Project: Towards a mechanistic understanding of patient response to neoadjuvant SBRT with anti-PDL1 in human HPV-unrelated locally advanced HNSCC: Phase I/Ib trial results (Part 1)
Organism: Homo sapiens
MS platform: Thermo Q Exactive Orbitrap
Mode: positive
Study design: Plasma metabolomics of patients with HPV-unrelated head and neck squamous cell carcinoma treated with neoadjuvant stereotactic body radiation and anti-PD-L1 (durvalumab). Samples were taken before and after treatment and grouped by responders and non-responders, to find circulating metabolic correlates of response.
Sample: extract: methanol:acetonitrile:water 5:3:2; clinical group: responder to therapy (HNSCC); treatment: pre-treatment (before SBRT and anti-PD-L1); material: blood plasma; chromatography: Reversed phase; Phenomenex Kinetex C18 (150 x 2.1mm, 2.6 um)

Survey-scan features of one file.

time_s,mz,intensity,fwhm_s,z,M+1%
239,166.004,1.0e5,9,-,-
239,202.509,9.7e4,16,-,-
239,212.986,7.8e4,10,-,-
239,84.067,6.9e4,3,-,-
239,112.040,6.5e4,19,-,-
239,137.988,6.5e4,17,-,-
239,151.061,6.2e4,14,-,-
239,70.041,5.2e4,11,-,-
239,197.992,5.0e4,4,-,-
239,87.045,4.7e4,9,-,-
239,181.988,2.8e5,5,-,-
239,98.014,1.8e5,7,-,-
239,634.105,1.6e5,9,1,33
239,171.959,1.1e5,6,-,-
239,285.041,9.5e4,6,-,-
239,293.235,9.1e4,5,-,-
239,131.053,7.4e4,27,-,-
239,464.084,7.2e4,15,-,-
239,113.108,3.9e4,3,-,-
239,332.048,3.9e4,3,-,-
239,151.075,3.4e4,4,-,-
239,172.097,3.2e4,2,-,-
239,188.512,3.1e4,2,-,-
240,154.967,1.4e5,16,-,-
240,72.045,9.7e4,14,-,-
240,159.036,6.4e4,14,-,-
240,476.952,5.5e4,6,-,-
240,141.051,5.5e4,4,-,-
240,81.018,4.8e4,3,-,-
240,155.082,4.8e4,6,-,-
240,156.102,4.2e4,2,-,-
240,357.066,4.1e4,3,-,-
240,122.097,3.1e4,4,-,-
240,190.071,1.4e5,34,-,-
240,118.065,5.8e4,25,-,-
240,71.061,4.3e4,5,-,-
240,115.059,3.5e4,2,-,-
240,123.081,3.0e4,2,-,-
241,88.076,2.2e5,13,-,-
241,249.108,5.4e4,4,-,-
241,204.087,4.8e4,5,-,-
241,157.537,4.7e4,2,-,-
241,174.128,4.2e4,8,-,-
241,137.065,3.6e4,5,-,-
241,310.022,6.2e4,12,-,-
241,142.123,5.8e4,15,-,-
241,131.024,5.0e4,3,-,-
241,83.081,4.9e4,9,-,-
241,338.526,3.9e4,4,-,-
241,196.523,2.5e5,9,2,16
241,124.040,2.1e5,1,-,-
241,295.923,1.6e5,5,-,-
241,343.046,7.6e4,10,-,-
241,83.041,5.5e4,4,-,-
241,633.005,5.2e4,7,-,-
241,181.072,5.2e4,2,-,-
241,201.972,4.7e4,5,-,-
241,103.039,4.1e4,3,-,-
241,662.058,4.1e4,3,-,-
242,191.103,2.6e5,15,-,-
242,582.207,2.1e5,12,1,47
242,178.551,1.9e5,8,-,-
242,609.146,1.6e5,14,-,-
242,345.017,1.5e5,12,-,-
242,350.021,1.5e5,2,-,-
242,368.994,9.9e4,5,-,-
242,356.010,9.4e4,9,-,-
242,332.206,7.7e4,8,-,-
242,205.118,7.6e4,8,-,-
242,244.014,7.5e4,8,-,-
242,125.964,7.0e4,11,-,-
242,687.017,6.8e4,8,-,-
242,372.071,6.8e4,11,-,-
242,171.076,6.8e4,23,-,-
242,470.988,6.5e4,11,-,-
242,174.149,5.8e4,4,-,-
242,298.082,5.5e4,3,-,-
242,815.182,4.9e4,9,-,-
242,233.077,4.6e4,11,-,-
242,388.020,4.5e4,1,-,-
242,509.188,4.2e4,2,-,-
242,146.053,3.9e4,2,-,-
242,130.159,3.6e4,3,-,-
242,676.073,3.3e4,3,-,-
242,158.118,4.5e4,24,-,-
242,242.982,4.1e4,8,-,-
242,115.087,3.7e4,5,-,-
242,177.009,7.8e4,11,-,-
242,116.082,5.1e4,4,-,-
243,123.056,2.4e5,14,-,-
243,236.090,1.5e5,16,-,-
243,581.097,1.1e5,8,-,-
243,379.793,8.1e4,12,-,-
243,84.067,7.6e4,3,-,-
243,523.092,7.6e4,8,-,-
243,110.072,7.6e4,14,-,-
243,611.185,4.7e4,16,-,-
243,216.039,4.2e4,3,-,-
243,550.084,4.1e4,3,-,-
243,290.309,3.0e5,3,-,-
243,295.927,2.8e5,2,-,-
243,354.012,1.6e5,11,-,-
243,814.179,1.4e5,10,-,-
243,82.639,7.9e4,5,-,-
243,70.041,7.4e4,4,-,-
243,162.065,6.5e4,7,-,-
243,158.538,5.3e4,13,-,-
243,203.103,5.3e4,11,-,-
243,141.091,4.5e4,3,-,-
243,117.055,3.6e4,4,-,-
243,155.070,3.2e4,2,-,-
243,160.097,3.1e4,5,-,-
244,387.035,1.1e5,8,-,-
244,151.075,3.3e4,3,-,-
244,303.024,1.3e5,11,-,-
244,352.015,9.1e4,10,-,-
244,537.166,7.8e4,12,-,-
244,188.536,5.7e4,8,-,-
244,227.485,5.4e4,14,-,-
244,153.091,5.0e4,2,-,-
244,140.082,4.9e4,5,-,-
244,928.194,4.9e4,9,-,-
244,88.113,4.8e4,4,-,-
244,90.508,4.7e4,3,-,-
244,443.986,4.5e4,4,-,-
244,300.024,9.9e4,10,-,-
244,139.087,4.7e4,11,-,-
245,696.015,6.5e4,8,-,-
245,103.039,5.5e4,5,-,-
245,129.046,5.2e4,11,-,-
245,99.092,4.2e4,3,-,-
245,171.138,3.6e4,3,-,-
245,146.045,1.1e5,17,-,-
245,689.015,8.4e4,4,-,-
245,299.056,6.9e4,14,-,-
245,105.091,5.4e4,21,-,-
245,205.086,4.5e4,3,-,-
245,156.077,4.2e4,5,-,-
245,521.136,4.2e4,4,-,-
245,312.020,4.0e4,5,-,-
245,338.526,4.0e4,7,-,-
245,147.056,3.8e4,2,-,-
245,195.027,3.8e4,3,-,-
245,636.104,2.3e5,10,1,28
245,133.069,1.1e5,14,-,-
245,363.035,9.4e4,12,-,-
245,353.010,8.7e4,8,-,-
245,324.002,8.1e4,21,-,-
245,140.034,3.3e4,4,-,-
246,641.108,2.3e5,12,-,-
246,708.038,2.2e5,7,1,23
246,143.040,1.8e5,4,-,-
246,674.076,1.6e5,8,1,26
246,263.087,1.4e5,26,-,-
246,676.046,1.3e5,10,-,-
246,293.234,1.2e5,4,-,-
246,872.184,1.1e5,10,1,36
246,100.051,9.8e4,6,-,-
246,196.028,8.9e4,7,-,-
246,488.999,7.9e4,14,-,-
246,643.103,7.5e4,10,-,-
246,383.965,7.2e4,12,-,-
246,176.512,7.1e4,6,-,-
246,94.066,6.5e4,17,-,-
246,647.020,6.3e4,4,-,-
246,382.989,6.0e4,10,-,-
246,235.013,5.4e4,7,-,-
246,109.076,5.0e4,5,-,-
246,264.089,4.8e4,13,-,-
246,281.050,4.6e4,2,-,-
246,85.040,3.9e4,6,-,-
246,73.399,3.7e4,4,-,-
246,157.122,3.6e4,5,-,-
246,79.477,3.4e4,3,-,-
246,112.100,3.2e4,2,-,-
246,184.097,3.1e4,3,-,-
246,694.019,1.4e5,8,1,34
246,166.528,6.2e4,14,-,-
246,149.071,5.5e4,18,-,-
246,187.542,4.7e4,6,-,-
246,365.996,4.4e4,8,-,-
246,181.072,3.9e4,6,-,-
246,133.086,3.7e4,2,-,-
246,174.514,8.0e4,8,-,-
246,690.019,3.0e4,3,-,-
247,124.041,1.9e5,2,-,-
247,383.982,1.6e5,5,-,-
247,292.957,7.4e4,3,-,-
247,952.169,5.3e4,19,-,-
247,379.990,4.3e4,3,-,-
247,154.050,3.3e4,5,-,-
247,181.122,2.9e4,3,-,-
247,110.009,2.8e4,5,-,-
247,932.193,8.9e4,11,-,-
247,258.030,6.5e4,15,-,-
247,157.061,4.2e4,6,-,-
248,292.961,1.2e5,4,-,-
248,83.040,4.3e4,5,-,-
248,213.983,3.9e4,5,-,-
248,151.112,3.8e4,2,-,-
248,661.085,3.0e4,2,-,-
248,145.097,6.7e4,22,-,-
248,152.995,6.3e4,11,-,-
248,178.009,4.8e4,14,-,-
248,82.015,4.8e4,21,-,-
248,155.070,2.8e4,3,-,-
248,83.082,3.4e4,7,-,-
249,127.075,5.1e4,3,-,-
249,677.049,3.6e4,2,-,-
249,173.514,5.9e4,3,-,-
249,105.111,5.6e4,10,-,-
249,140.082,4.0e4,3,-,-
249,205.118,3.5e4,6,-,-
249,165.091,3.1e4,3,-,-
249,164.070,3.1e4,3,-,-
249,71.061,2.7e4,2,-,-
249,160.097,2.6e4,2,-,-
249,168.016,4.4e4,3,-,-
249,155.082,4.2e4,23,-,-
249,174.128,4.1e4,40,-,-
249,332.038,3.4e4,4,-,-
249,155.993,3.4e4,6,-,-
250,660.083,1.3e5,10,-,-
250,110.522,1.2e5,8,-,-
250,293.229,8.9e4,3,-,-
250,132.068,7.9e4,8,-,-
250,642.109,6.1e4,10,-,-
250,332.206,5.2e4,8,-,-
250,70.041,4.3e4,2,-,-
250,180.065,3.9e4,6,-,-
250,99.081,3.4e4,3,-,-
250,162.076,3.0e4,9,-,-
250,290.314,1.9e5,2,-,-
250,295.921,1.8e5,2,-,-
250,585.188,1.6e5,18,1,31
250,173.030,9.6e4,26,-,-
250,196.017,7.0e4,7,-,-
250,264.181,4.3e4,4,-,-
250,355.012,4.0e4,10,-,-
250,310.022,3.5e4,4,-,-
250,192.062,3.1e4,4,-,-
250,169.002,3.0e4,3,-,-
250,148.097,2.9e4,2,-,-
250,704.211,4.4e4,3,-,-
250,120.081,3.2e4,4,-,-
251,143.040,3.0e5,4,-,-
252,293.236,9.4e4,7,-,-
252,140.071,7.7e4,16,-,-
252,249.108,4.8e4,7,-,-
252,168.016,3.7e4,6,-,-
252,194.081,2.9e4,2,-,-
252,527.183,6.1e4,24,-,-
252,144.138,4.5e4,6,-,-
252,115.087,3.9e4,5,-,-
252,281.051,3.8e4,5,-,-
252,357.066,3.8e4,3,-,-
252,269.247,2.9e4,8,-,-
252,151.112,2.8e4,3,-,-
252,129.066,2.5e5,13,-,-
252,290.307,1.9e5,2,-,-
252,292.964,7.7e4,4,-,-
252,428.037,5.3e4,8,-,-
252,95.061,3.9e4,9,-,-
252,217.105,3.2e4,8,-,-
252,287.149,3.0e4,4,-,-
252,594.157,3.0e4,6,-,-
252,201.972,2.9e4,2,-,-
252,167.081,2.6e4,13,-,-
253,171.034,1.4e5,20,-,-
253,292.959,9.1e4,4,-,-
253,110.522,8.4e4,2,-,-
253,188.536,4.9e4,4,-,-
253,125.964,4.7e4,7,-,-
253,83.537,4.0e4,4,-,-
253,557.174,3.7e4,6,-,-
253,224.067,3.6e4,3,-,-
253,299.080,3.5e4,5,-,-
253,373.017,3.4e4,3,-,-
253,173.078,3.4e4,4,-,-
253,168.102,3.4e4,2,-,-
253,127.075,5.6e4,3,-,-
253,126.537,3.2e4,2,-,-
254,138.066,2.2e4,5,-,-
254,130.123,2.8e4,3,-,-
254,88.040,2.4e5,2,-,-
254,141.051,6.1e4,16,-,-
255,199.029,1.1e5,17,-,-
255,94.547,1.1e5,5,-,-
255,623.135,9.6e4,14,-,-
255,100.113,6.7e4,4,-,-
255,113.108,6.0e4,15,-,-
255,82.023,4.0e4,10,-,-
255,71.061,3.6e4,5,-,-
255,612.182,3.4e4,4,-,-
255,99.081,3.2e4,3,-,-
255,150.077,3.1e4,4,-,-
255,85.048,2.7e4,5,-,-
255,110.522,7.3e4,4,-,-
255,172.097,4.1e4,15,-,-
255,429.089,3.9e4,5,-,-
255,382.991,3.8e4,1,-,-
255,256.263,3.8e4,7,-,-
255,357.066,3.7e4,6,-,-
255,194.027,3.4e4,3,-,-
255,154.050,3.2e4,4,-,-
255,143.107,3.2e4,4,-,-
255,932.193,2.8e4,3,-,-
255,208.097,2.7e4,2,-,-
255,523.093,2.7e4,3,-,-
255,151.075,3.2e4,6,-,-
256,684.201,3.9e4,16,-,-
256,228.232,3.4e4,4,-,-
256,185.154,2.4e4,2,-,-
256,209.154,3.3e4,4,-,-
256,121.101,3.2e4,6,-,-
256,183.138,2.7e4,5,-,-
256,253.217,3.6e4,5,-,-
256,198.992,2.9e4,6,-,-
257,88.040,1.6e5,3,-,-
257,127.075,6.0e4,4,-,-
257,704.211,4.2e4,13,-,-
257,557.173,3.7e4,4,-,-
257,147.113,3.3e4,17,-,-
257,224.128,3.2e4,3,-,-
257,116.002,3.2e4,3,-,-
257,128.046,2.7e4,2,-,-
257,222.113,2.6e4,4,-,-
258,667.175,3.8e4,8,-,-
258,374.099,3.3e4,5,-,-
258,180.065,2.5e4,5,-,-
258,150.055,2.3e4,1,-,-
258,83.050,3.6e4,10,-,-
258,538.146,2.8e4,4,-,-
258,160.080,2.6e4,4,-,-
258,109.077,3.5e4,2,-,-
259,115.123,2.2e4,3,-,-
259,295.934,5.6e4,3,-,-
259,166.528,4.5e4,9,-,-
259,281.247,2.9e4,2,-,-
259,163.060,2.7e4,4,-,-
259,181.988,3.1e4,5,-,-
259,172.206,2.7e4,3,-,-
259,180.102,2.6e4,2,-,-
260,99.092,3.1e4,2,-,-
260,581.097,2.5e4,3,-,-
260,109.065,2.2e4,3,-,-
260,138.066,3.2e4,2,-,-
260,269.247,2.8e4,6,-,-
260,85.048,2.5e4,3,-,-
260,137.065,3.6e4,26,-,-
260,233.077,2.8e4,3,-,-
260,111.522,2.8e4,5,-,-
261,293.235,6.9e4,5,-,-
261,293.008,4.5e4,2,-,-
261,372.071,4.0e4,8,-,-
261,197.153,3.1e4,7,-,-
261,877.276,3.0e4,3,-,-
261,521.136,2.6e4,6,-,-
261,127.075,4.9e4,4,-,-
261,629.152,3.3e4,35,-,-
261,85.085,2.7e4,2,-,-
261,184.097,2.3e4,2,-,-
261,352.015,4.4e4,9,-,-
261,130.123,3.1e4,8,-,-
261,188.536,3.0e4,4,-,-
261,117.960,2.8e4,3,-,-
261,185.117,2.6e4,4,-,-
262,196.126,3.4e4,10,-,-
262,174.514,3.0e4,3,-,-
262,137.060,2.6e4,8,-,-
262,128.046,2.3e4,4,-,-
262,110.522,5.8e4,5,-,-
262,249.108,2.5e4,4,-,-
262,94.546,1.0e5,7,-,-
262,94.066,5.1e4,8,-,-
262,332.057,5.0e4,16,-,-
262,168.016,3.5e4,15,-,-
262,166.050,3.0e4,5,-,-
262,95.061,2.9e4,4,-,-
262,224.128,2.7e4,2,-,-
263,70.041,4.1e4,13,-,-
263,109.076,3.1e4,9,-,-
263,140.034,2.8e4,3,-,-
263,317.084,1.5e5,46,-,-
263,292.960,6.8e4,7,-,-
263,156.042,4.4e4,9,-,-
263,196.154,3.9e4,6,-,-
263,201.972,2.9e4,3,-,-
263,175.514,2.6e4,3,-,-
263,90.508,2.7e4,4,-,-
264,127.075,4.3e4,2,-,-
264,195.138,3.7e4,14,-,-
264,141.055,2.4e4,5,-,-
264,110.522,6.2e4,3,-,-
264,293.231,5.5e4,13,-,-
264,350.015,4.6e4,21,-,-
264,538.146,3.6e4,2,-,-
264,338.017,3.3e4,32,-,-
264,708.036,3.1e4,3,-,-
265,257.074,1.0e5,26,-,-
